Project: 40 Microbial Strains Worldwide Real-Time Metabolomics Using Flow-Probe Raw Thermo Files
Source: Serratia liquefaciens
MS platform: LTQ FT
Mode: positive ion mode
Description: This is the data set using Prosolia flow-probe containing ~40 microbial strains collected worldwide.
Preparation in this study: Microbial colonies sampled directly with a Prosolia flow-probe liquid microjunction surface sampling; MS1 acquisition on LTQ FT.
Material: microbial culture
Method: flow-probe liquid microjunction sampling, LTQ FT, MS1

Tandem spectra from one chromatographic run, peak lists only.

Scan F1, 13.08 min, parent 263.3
    mz[94.9]=0.135
    mz[149.0]=0.210
    mz[163.0]=0.135
    mz[181.9]=0.318
    mz[190.9]=0.151
    mz[235.0]=0.149
    mz[244.0]=0.132
    mz[245.0]=1.000
    mz[246.0]=0.194
    mz[253.9]=0.301

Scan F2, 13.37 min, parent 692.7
    mz[359.3]=0.115
    mz[375.3]=0.216
    mz[377.2]=1.000
    mz[378.2]=0.261
    mz[395.2]=0.384
    mz[411.2]=0.135
    mz[657.3]=0.165
    mz[673.3]=0.793
    mz[674.4]=0.238
    mz[675.4]=0.177

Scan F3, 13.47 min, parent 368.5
    mz[114.9]=0.197
    mz[157.0]=0.030
    mz[306.2]=0.071
    mz[323.1]=0.040
    mz[339.2]=0.033
    mz[340.2]=0.029
    mz[349.2]=0.577
    mz[350.2]=0.249
    mz[351.2]=1.000
    mz[352.3]=0.032

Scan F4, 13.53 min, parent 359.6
    mz[314.1]=0.083
    mz[315.0]=0.111
    mz[316.1]=0.074
    mz[317.0]=0.073
    mz[330.6]=0.101
    mz[331.3]=0.375
    mz[332.3]=0.113
    mz[340.2]=0.122
    mz[341.1]=1.000
    mz[342.1]=0.402

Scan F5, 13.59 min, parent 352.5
    mz[114.9]=0.694
    mz[115.9]=0.166
    mz[254.1]=0.106
    mz[272.0]=0.172
    mz[306.2]=0.308
    mz[307.3]=0.103
    mz[309.2]=0.246
    mz[333.2]=1.000
    mz[334.2]=0.358
    mz[335.1]=0.163

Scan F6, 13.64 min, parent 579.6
    mz[425.1]=0.570
    mz[426.3]=0.096
    mz[451.2]=0.149
    mz[534.1]=0.078
    mz[536.0]=0.076
    mz[542.9]=0.103
    mz[549.2]=0.100
    mz[560.1]=0.169
    mz[561.1]=1.000
    mz[562.1]=0.442

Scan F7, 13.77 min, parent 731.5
    mz[569.2]=0.059
    mz[575.4]=0.087
    mz[589.4]=1.000
    mz[590.3]=0.238
    mz[671.1]=0.089
    mz[687.3]=0.072
    mz[701.1]=0.037
    mz[712.1]=0.139
    mz[713.1]=0.202
    mz[714.2]=0.075

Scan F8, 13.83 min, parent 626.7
    mz[333.3]=0.045
    mz[337.2]=0.054
    mz[351.2]=0.660
    mz[352.3]=0.198
    mz[369.2]=0.222
    mz[370.3]=0.070
    mz[589.2]=0.031
    mz[607.3]=1.000
    mz[608.2]=0.463
    mz[609.2]=0.126

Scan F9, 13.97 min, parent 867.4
    mz[543.1]=0.260
    mz[705.1]=0.992
    mz[706.2]=0.212
    mz[807.1]=0.726
    mz[822.3]=0.344
    mz[830.1]=0.198
    mz[847.3]=0.385
    mz[848.1]=0.731
    mz[849.1]=1.000
    mz[850.2]=0.375

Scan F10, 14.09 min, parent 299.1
    mz[254.0]=0.212
    mz[255.0]=0.140
    mz[256.0]=0.141
    mz[270.0]=0.190
    mz[271.0]=0.252
    mz[272.1]=0.139
    mz[280.0]=0.594
    mz[281.0]=0.543
    mz[282.2]=1.000
    mz[283.2]=0.149

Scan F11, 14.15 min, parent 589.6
    mz[251.2]=0.165
    mz[265.1]=0.528
    mz[306.2]=0.270
    mz[321.3]=0.208
    mz[435.1]=0.563
    mz[515.3]=0.178
    mz[533.3]=0.216
    mz[570.3]=0.214
    mz[571.2]=1.000
    mz[572.2]=0.366

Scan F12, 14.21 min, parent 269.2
    mz[222.1]=0.040
    mz[240.0]=0.048
    mz[241.0]=0.052
    mz[250.0]=0.111
    mz[250.9]=0.227
    mz[251.9]=0.216
    mz[252.9]=1.000
    mz[253.9]=0.271
    mz[254.8]=0.185
    mz[255.9]=0.058

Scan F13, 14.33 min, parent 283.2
    mz[238.1]=0.098
    mz[238.9]=0.105
    mz[254.0]=0.141
    mz[255.0]=0.139
    mz[264.1]=0.284
    mz[264.9]=1.000
    mz[266.0]=0.608
    mz[266.9]=0.814
    mz[268.0]=0.211
    mz[273.8]=0.102

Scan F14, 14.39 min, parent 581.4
    mz[425.1]=0.253
    mz[426.2]=0.196
    mz[535.1]=0.104
    mz[536.1]=0.150
    mz[537.1]=0.147
    mz[545.0]=0.122
    mz[551.0]=0.131
    mz[562.2]=0.646
    mz[563.2]=1.000
    mz[564.3]=0.420

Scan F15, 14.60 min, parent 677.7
    mz[335.3]=0.031
    mz[359.3]=0.115
    mz[360.3]=0.028
    mz[377.2]=1.000
    mz[378.2]=0.212
    mz[395.2]=0.378
    mz[396.2]=0.076
    mz[658.2]=0.031
    mz[659.3]=0.792
    mz[660.3]=0.263

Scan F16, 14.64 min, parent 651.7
    mz[333.2]=0.079
    mz[351.2]=0.717
    mz[352.2]=0.153
    mz[369.2]=0.268
    mz[377.2]=0.581
    mz[378.1]=0.150
    mz[395.2]=0.213
    mz[633.2]=1.000
    mz[633.8]=0.145
    mz[634.3]=0.302

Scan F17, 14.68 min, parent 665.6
    mz[333.2]=0.136
    mz[350.3]=0.083
    mz[351.3]=1.000
    mz[352.2]=0.193
    mz[369.2]=0.381
    mz[383.2]=0.090
    mz[629.3]=0.143
    mz[646.2]=0.220
    mz[647.3]=0.862
    mz[648.2]=0.344

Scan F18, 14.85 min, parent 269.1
    mz[222.1]=0.050
    mz[240.0]=0.062
    mz[241.0]=0.055
    mz[250.0]=0.136
    mz[251.0]=0.191
    mz[251.9]=0.218
    mz[252.9]=1.000
    mz[253.9]=0.241
    mz[254.8]=0.189
    mz[255.9]=0.051

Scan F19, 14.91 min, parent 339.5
    mz[224.1]=0.034
    mz[279.0]=0.039
    mz[295.0]=0.031
    mz[296.0]=0.033
    mz[311.1]=0.028
    mz[320.2]=0.041
    mz[321.1]=0.157
    mz[322.3]=1.000
    mz[323.3]=0.228

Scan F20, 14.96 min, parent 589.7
    mz[251.1]=0.156
    mz[265.2]=0.477
    mz[306.1]=0.300
    mz[321.3]=0.171
    mz[435.2]=0.603
    mz[515.4]=0.165
    mz[533.3]=0.223
    mz[570.2]=0.259
    mz[571.2]=1.000
    mz[572.2]=0.479

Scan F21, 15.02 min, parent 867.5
    mz[543.1]=0.359
    mz[705.1]=1.000
    mz[807.1]=0.881
    mz[822.7]=0.295
    mz[830.0]=0.283
    mz[831.0]=0.273
    mz[847.6]=0.615
    mz[848.4]=0.695
    mz[849.2]=0.977
    mz[850.2]=0.413
